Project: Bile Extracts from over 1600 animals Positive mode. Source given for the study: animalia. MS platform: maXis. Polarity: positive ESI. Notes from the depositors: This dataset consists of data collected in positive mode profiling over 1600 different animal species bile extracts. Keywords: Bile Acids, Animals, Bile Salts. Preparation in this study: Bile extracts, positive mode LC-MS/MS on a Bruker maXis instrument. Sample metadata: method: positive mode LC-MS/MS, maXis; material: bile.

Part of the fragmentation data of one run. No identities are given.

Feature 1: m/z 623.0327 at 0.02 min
LARGE (>50%): [540.007, 623.033]
MEDIUM (10-50%): [331.949, 393.969, 413.975, 415.971, 455.987, 475.994, 477.989, 541.012, 558.016]
SMALL (<10%): [269.937, 274.929, 287.946, 289.941, 290.918, 291.942, 329.961, 333.950, 351.959, 353.954, 373.966, 395.966, 457.985, 478.984, 559.019]

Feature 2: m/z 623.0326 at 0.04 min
LARGE (>50%): [540.006, 623.031]
MEDIUM (10-50%): [331.954, 393.970, 413.978, 415.970, 455.988, 475.994, 477.991, 541.008, 558.017]
SMALL (<10%): [269.935, 287.946, 289.943, 290.925, 291.940, 329.956, 333.951, 351.962, 352.948, 353.956, 373.967, 391.977, 395.970, 457.981, 478.986, 559.024]

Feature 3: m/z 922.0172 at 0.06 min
LARGE (>50%): [922.013]
MEDIUM (10-50%): [644.017]
SMALL (<10%): [146.992, 269.152, 301.148, 302.150, 304.265, 421.216, 453.955, 517.161, 544.652, 565.967, 645.017, 789.952, 789.985, 791.004]

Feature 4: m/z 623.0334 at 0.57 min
LARGE (>50%): [540.006, 623.033]
MEDIUM (10-50%): [331.950, 393.970, 413.980, 415.974, 455.988, 475.994, 477.989, 541.007, 558.015]
SMALL (<10%): [125.989, 247.935, 289.941, 290.928, 291.940, 292.927, 329.953, 333.948, 351.956, 352.946, 353.949, 373.964, 411.983, 416.961, 457.984, 478.993, 559.021]

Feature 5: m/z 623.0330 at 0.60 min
LARGE (>50%): [540.007, 623.031]
MEDIUM (10-50%): [331.951, 393.968, 413.976, 415.976, 455.989, 475.994, 477.988, 541.007, 558.018]
SMALL (<10%): [245.938, 269.936, 289.942, 290.924, 291.939, 311.948, 329.954, 351.960, 352.945, 353.956, 373.965, 391.977, 395.965, 411.981, 457.979, 478.990, 559.007]

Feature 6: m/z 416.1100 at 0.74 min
LARGE (>50%): [141.010, 195.053, 223.051]
MEDIUM (10-50%): [140.975, 143.006, 197.047, 224.061, 225.040]
SMALL (<10%): [97.063, 142.013, 142.964, 151.105, 157.053, 161.088, 167.052, 172.088, 176.044, 179.008, 181.013, 188.087, 193.026, 196.062, 201.979, 203.031, 205.041, 207.055, 212.921, 222.997, 261.097, 310.988]

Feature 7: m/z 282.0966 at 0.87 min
LARGE (>50%): [205.041]
MEDIUM (10-50%): [117.921, 137.022, 141.067, 142.076, 149.022, 152.055, 160.926, 169.062, 170.069, 177.046, 178.937, 180.041, 187.028, 204.054, 206.051, 207.039, 222.067, 223.071]
SMALL (<10%): [107.958, 109.099, 111.073, 119.902, 137.999, 150.029, 162.952, 165.008, 178.048, 179.044, 180.933, 194.039, 195.112, 198.954, 214.939, 224.063, 231.870]

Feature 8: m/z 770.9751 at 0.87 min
LARGE (>50%): [685.962, 687.956]
MEDIUM (10-50%): [540.011, 602.023, 622.033, 685.852, 686.965, 688.971, 689.960, 729.946, 731.955, 747.965, 749.949]
SMALL (<10%): [603.036, 623.031, 665.918, 665.958, 685.724, 685.772, 729.862, 730.933, 733.931, 748.945, 749.841, 750.942, 751.915, 751.965]

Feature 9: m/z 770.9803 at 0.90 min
LARGE (>50%): [685.958, 687.958]
MEDIUM (10-50%): [540.009, 602.026, 622.037, 686.966, 689.952, 729.948, 731.939, 747.962, 749.959]
SMALL (<10%): [456.012, 539.949, 601.951, 603.027, 621.996, 667.954, 685.768, 685.810, 686.887, 688.943, 689.719, 730.967, 731.877, 748.956, 749.898, 750.972, 751.946]

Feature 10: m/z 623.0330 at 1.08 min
LARGE (>50%): [540.006, 623.033]
MEDIUM (10-50%): [331.952, 393.969, 413.977, 415.972, 455.987, 475.995, 477.988, 541.013, 558.017]
SMALL (<10%): [125.991, 204.973, 269.935, 287.949, 289.940, 290.929, 291.938, 329.958, 333.949, 351.963, 353.956, 373.965, 395.969, 457.984, 478.986, 559.019]

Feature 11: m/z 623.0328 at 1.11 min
LARGE (>50%): [540.006, 623.032]
MEDIUM (10-50%): [331.954, 393.969, 413.976, 415.973, 455.991, 475.996, 477.990, 558.018]
SMALL (<10%): [125.990, 269.936, 287.944, 289.940, 290.927, 291.930, 309.952, 329.956, 333.950, 349.967, 351.959, 352.940, 353.952, 373.966, 395.969, 414.963, 416.961, 457.984, 478.984, 541.009, 559.006]

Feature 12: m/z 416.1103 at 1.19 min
LARGE (>50%): [177.045, 205.040, 223.051, 240.081]
MEDIUM (10-50%): [141.013, 142.073, 161.093, 163.029, 170.063, 178.050, 179.025, 181.026, 195.051, 206.045, 207.040, 223.009, 224.057, 225.050, 416.112]
SMALL (<10%): [113.010, 114.023, 136.982, 155.062, 156.015, 165.012, 175.103, 178.027, 193.044, 194.039, 202.997, 204.058, 221.031, 222.067, 226.041, 241.064, 242.073]

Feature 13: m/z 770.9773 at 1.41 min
LARGE (>50%): [685.954]
MEDIUM (10-50%): [540.005, 602.024, 622.008, 686.931, 686.966, 687.891, 687.956, 688.962, 689.956, 729.928, 731.945, 747.966, 749.956, 751.968]
SMALL (<10%): [421.210, 601.910, 623.038, 623.916, 665.965, 685.546, 685.798, 689.859, 726.988, 729.841, 730.946, 732.951, 733.939, 747.751, 748.965, 750.955]

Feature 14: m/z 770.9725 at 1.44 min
LARGE (>50%): [685.959, 687.959]
MEDIUM (10-50%): [540.010, 602.025, 622.029, 688.937, 688.957, 689.955, 729.946, 731.951, 747.966, 749.963]
SMALL (<10%): [199.070, 421.223, 477.983, 601.912, 603.003, 668.964, 685.717, 686.801, 686.868, 686.970, 687.852, 688.866, 689.870, 730.950, 732.918, 733.931, 747.861, 748.877, 748.971, 749.815, 751.953]

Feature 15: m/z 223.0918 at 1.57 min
LARGE (>50%): [142.077, 149.021]
MEDIUM (10-50%): [115.051, 117.921, 128.060, 129.067, 138.010, 141.072, 152.058, 158.068, 168.059, 169.062, 170.072, 177.045, 186.065, 205.038]
SMALL (<10%): [100.894, 119.915, 121.019, 125.014, 130.067, 138.113, 139.999, 142.044, 143.078, 156.057, 157.061, 157.935, 160.088, 162.023, 164.025, 178.052, 179.043, 180.047, 185.062, 193.046]

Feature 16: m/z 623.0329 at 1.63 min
LARGE (>50%): [540.006, 623.032]
MEDIUM (10-50%): [331.952, 393.973, 413.979, 415.973, 455.987, 475.993, 477.989, 541.007, 558.017]
SMALL (<10%): [269.943, 274.931, 287.951, 289.946, 290.928, 291.938, 329.954, 349.965, 351.963, 353.955, 371.971, 395.971, 416.961, 421.230, 457.985, 478.986, 559.013]

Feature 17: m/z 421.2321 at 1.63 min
LARGE (>50%): [146.979, 221.055, 321.141, 421.233]
MEDIUM (10-50%): [161.095, 203.046, 223.090, 231.179, 322.150]
SMALL (<10%): [106.954, 123.057, 141.083, 146.945, 149.000, 164.971, 166.984, 175.109, 193.041, 194.952, 205.049, 222.059, 222.113, 228.887, 241.177, 258.870, 258.891, 270.935, 299.059, 319.128, 323.102, 328.773, 337.167, 357.188, 372.793, 396.150, 416.981]

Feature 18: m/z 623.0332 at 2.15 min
LARGE (>50%): [540.006, 623.031]
MEDIUM (10-50%): [393.970, 413.976, 415.970, 455.984, 475.993, 477.988, 541.010, 558.019]
SMALL (<10%): [269.938, 287.949, 289.945, 290.930, 291.933, 309.950, 329.956, 331.953, 333.947, 351.962, 353.953, 371.967, 373.965, 457.985, 478.987, 559.023]

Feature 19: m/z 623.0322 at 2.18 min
LARGE (>50%): [540.006, 623.031]
MEDIUM (10-50%): [331.954, 393.969, 413.978, 415.972, 455.986, 475.993, 477.989, 541.012, 558.015]
SMALL (<10%): [125.989, 204.973, 269.936, 287.948, 289.943, 290.929, 291.938, 311.945, 333.947, 351.960, 353.951, 373.968, 457.987, 477.001, 478.988, 559.016]

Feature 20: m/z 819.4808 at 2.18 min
LARGE (>50%): [421.230]
MEDIUM (10-50%): [321.144, 422.231, 622.044]
SMALL (<10%): [146.982, 168.056, 199.077, 221.056, 227.053, 241.097, 260.882, 299.035, 300.059, 321.075, 322.113, 322.149, 355.082, 372.997, 421.102, 422.163, 423.250, 443.093, 500.751, 613.276, 644.023, 701.936]

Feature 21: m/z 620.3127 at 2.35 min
LARGE (>50%): [540.006]
MEDIUM (10-50%): [331.952, 393.970, 413.979, 415.970, 455.986, 475.996, 477.989, 558.015]
SMALL (<10%): [205.042, 287.945, 289.941, 290.926, 291.935, 311.950, 329.957, 333.944, 351.953, 353.952, 373.967, 395.966, 416.953, 457.983, 478.992, 541.011, 559.028]

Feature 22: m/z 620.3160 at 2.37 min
LARGE (>50%): [540.008]
MEDIUM (10-50%): [393.970, 413.978, 415.971, 455.989, 475.994, 477.988, 541.010, 558.015]
SMALL (<10%): [125.993, 204.975, 205.043, 287.945, 289.941, 291.940, 311.944, 329.956, 331.954, 333.949, 349.961, 351.960, 352.944, 353.953, 371.969, 373.962, 457.984, 478.988, 559.024]

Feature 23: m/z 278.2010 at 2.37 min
LARGE (>50%): [149.021]
MEDIUM (10-50%): [148.994, 150.015, 177.090]
SMALL (<10%): [121.027, 141.091, 161.085, 172.943, 184.933, 190.022, 191.080, 231.174, 247.147, 247.168]

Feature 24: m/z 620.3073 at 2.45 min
LARGE (>50%): [540.006]
MEDIUM (10-50%): [205.038, 393.971, 413.976, 415.971, 455.987, 475.993, 477.990, 541.009, 558.018]
SMALL (<10%): [177.044, 199.072, 204.976, 207.038, 222.068, 267.940, 269.936, 287.948, 289.945, 290.927, 299.158, 329.957, 331.953, 351.956, 353.958, 373.960, 391.967, 416.966, 457.985, 478.981, 539.878, 559.022]

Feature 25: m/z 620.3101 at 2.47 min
LARGE (>50%): [540.006]
MEDIUM (10-50%): [199.073, 205.040, 331.953, 393.969, 413.976, 415.970, 455.986, 475.992, 477.991, 541.008, 558.017]
SMALL (<10%): [177.045, 222.066, 224.063, 247.933, 269.939, 287.943, 289.941, 290.924, 291.936, 299.162, 329.962, 333.948, 349.962, 351.957, 352.939, 353.956, 373.964, 391.974, 395.968, 399.245, 416.953, 457.983, 478.968, 539.884]

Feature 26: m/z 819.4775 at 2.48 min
LARGE (>50%): [421.229]
MEDIUM (10-50%): [321.140, 422.236]
SMALL (<10%): [221.052, 239.095, 322.125, 356.074, 421.089, 422.179]

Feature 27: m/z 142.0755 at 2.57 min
LARGE (>50%): [115.053]
MEDIUM (10-50%): [113.059, 116.054, 140.059]

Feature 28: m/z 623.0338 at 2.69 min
LARGE (>50%): [540.006, 623.032]
MEDIUM (10-50%): [205.040, 331.954, 393.970, 413.975, 415.969, 455.988, 475.996, 477.989, 541.010, 558.017]
SMALL (<10%): [199.074, 207.036, 222.066, 269.936, 289.943, 299.163, 329.960, 333.952, 351.958, 352.941, 353.958, 373.962, 391.976, 395.967, 457.986, 478.988, 559.017]

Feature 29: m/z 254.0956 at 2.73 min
LARGE (>50%): [145.027, 177.053]
MEDIUM (10-50%): [117.030, 146.029, 149.057, 178.060]
SMALL (<10%): [118.036, 134.033, 134.950, 135.045, 135.075, 142.076, 143.079, 145.998, 147.062, 149.009, 149.039, 150.065, 157.062, 162.029, 163.027, 169.058, 171.113, 186.984, 190.924, 205.032, 207.029, 214.929, 242.921, 242.943]

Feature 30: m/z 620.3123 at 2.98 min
LARGE (>50%): [540.005]
MEDIUM (10-50%): [331.953, 393.970, 413.979, 415.972, 455.989, 475.995, 477.990, 541.009, 558.016]
SMALL (<10%): [125.989, 199.070, 205.042, 207.037, 222.066, 267.940, 269.938, 287.944, 289.941, 290.927, 291.936, 309.956, 311.946, 329.958, 333.948, 349.965, 351.957, 352.938, 353.955, 373.963, 391.977, 395.963, 414.968, 457.983, 478.980, 559.021]

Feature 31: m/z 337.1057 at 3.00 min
LARGE (>50%): [216.976]
MEDIUM (10-50%): [178.980, 180.958, 198.964, 201.095, 248.072, 273.037, 299.060, 331.222]
SMALL (<10%): [105.953, 112.990, 118.943, 121.053, 154.943, 162.950, 169.017, 172.975, 185.066, 190.940, 190.961, 192.920, 193.043, 194.937, 200.079, 200.161, 213.085, 226.081, 232.093, 246.884, 249.108, 260.888, 274.067, 277.133, 281.100, 308.959, 326.917]

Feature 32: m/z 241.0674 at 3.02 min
LARGE (>50%): [216.977]
MEDIUM (10-50%): [162.943, 180.959, 190.965, 198.968, 234.994]
SMALL (<10%): [98.975, 100.983, 105.956, 109.031, 116.985, 118.921, 121.100, 121.949, 127.013, 129.066, 130.072, 133.089, 136.917, 141.011, 142.079, 145.065, 154.950, 156.069, 157.064, 158.037, 160.084, 161.007, 162.052, 167.003, 168.985, 170.975, 172.950, 179.028, 186.060, 198.912]

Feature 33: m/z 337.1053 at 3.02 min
LARGE (>50%): [216.977]
MEDIUM (10-50%): [180.961, 198.969, 201.105, 248.884, 273.041, 299.063]
SMALL (<10%): [105.966, 130.999, 143.085, 161.096, 162.937, 167.022, 169.019, 170.074, 181.021, 182.963, 198.109, 201.083, 202.982, 207.009, 214.987, 216.047, 217.040, 217.987, 231.089, 234.991, 246.883, 257.066, 261.057, 262.873, 289.090, 292.874, 311.146, 331.201, 331.229]

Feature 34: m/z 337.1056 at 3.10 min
LARGE (>50%): [216.977]
MEDIUM (10-50%): [162.946, 180.955, 198.967, 248.890]
SMALL (<10%): [131.089, 136.928, 136.948, 146.937, 148.992, 150.057, 177.022, 190.949, 190.970, 205.035, 210.866, 217.989, 224.970, 230.920, 232.057, 234.891, 234.985, 246.894, 254.016, 262.872, 273.035, 274.916, 287.028, 288.972, 299.045, 299.119, 303.118, 311.149, 311.195, 331.123, 331.217]

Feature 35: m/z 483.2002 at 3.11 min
LARGE (>50%): [216.979, 299.058, 355.120]
MEDIUM (10-50%): [162.944, 198.968, 273.039, 281.040, 337.106, 355.065, 356.114, 373.129]
SMALL (<10%): [120.084, 159.022, 180.956, 205.048, 206.042, 219.050, 230.077, 234.917, 234.989, 235.089, 250.935, 263.087, 269.069, 281.107, 300.057, 303.125, 317.073, 325.033, 326.025, 338.114, 351.119, 369.127, 373.091, 395.004, 455.972]

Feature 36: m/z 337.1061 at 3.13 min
LARGE (>50%): [216.978]
MEDIUM (10-50%): [180.956, 198.965, 273.028, 299.057]
SMALL (<10%): [105.959, 120.082, 136.954, 146.936, 149.096, 161.094, 162.942, 164.952, 167.021, 167.083, 178.945, 179.025, 190.920, 190.961, 194.889, 206.043, 230.915, 234.970, 246.892, 248.880, 255.026, 257.981, 281.040, 282.944, 292.105, 299.001, 313.201, 317.054, 330.904, 331.215, 335.183]

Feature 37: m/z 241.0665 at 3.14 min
LARGE (>50%): [216.978]
MEDIUM (10-50%): [162.946, 180.956, 190.961, 198.968]
SMALL (<10%): [98.972, 136.929, 172.949, 195.044, 217.979, 218.966, 220.964, 234.989]

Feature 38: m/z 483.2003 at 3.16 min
LARGE (>50%): [216.979, 299.055, 337.108, 355.117]
MEDIUM (10-50%): [162.943, 180.956, 198.968, 273.049, 355.079, 356.121]
SMALL (<10%): [194.936, 205.036, 216.928, 222.071, 222.945, 231.066, 234.986, 240.001, 247.082, 250.936, 268.957, 281.024, 281.040, 299.000, 300.056, 301.048, 317.069, 329.112, 337.054, 338.112, 351.113, 351.143, 357.134, 358.125, 404.992, 483.205]

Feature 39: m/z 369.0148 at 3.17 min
LARGE (>50%): [250.942, 311.193, 339.219, 355.117, 359.225]
MEDIUM (10-50%): [133.102, 171.036, 189.132, 201.042, 205.039, 215.025, 219.054, 222.943, 242.998, 268.967, 269.085, 279.985, 340.209, 341.244, 355.954, 357.227, 359.253]

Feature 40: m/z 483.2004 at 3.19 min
LARGE (>50%): [216.978, 299.053, 337.106, 355.114]
MEDIUM (10-50%): [198.969, 273.033, 356.121]
SMALL (<10%): [141.075, 162.946, 180.956, 193.077, 205.044, 218.986, 222.071, 234.953, 234.985, 239.991, 250.899, 250.932, 253.054, 255.018, 268.951, 274.012, 281.011, 281.047, 296.062, 300.053, 317.004, 329.084, 337.205, 338.110, 343.744, 351.127, 356.052, 359.102, 373.125]
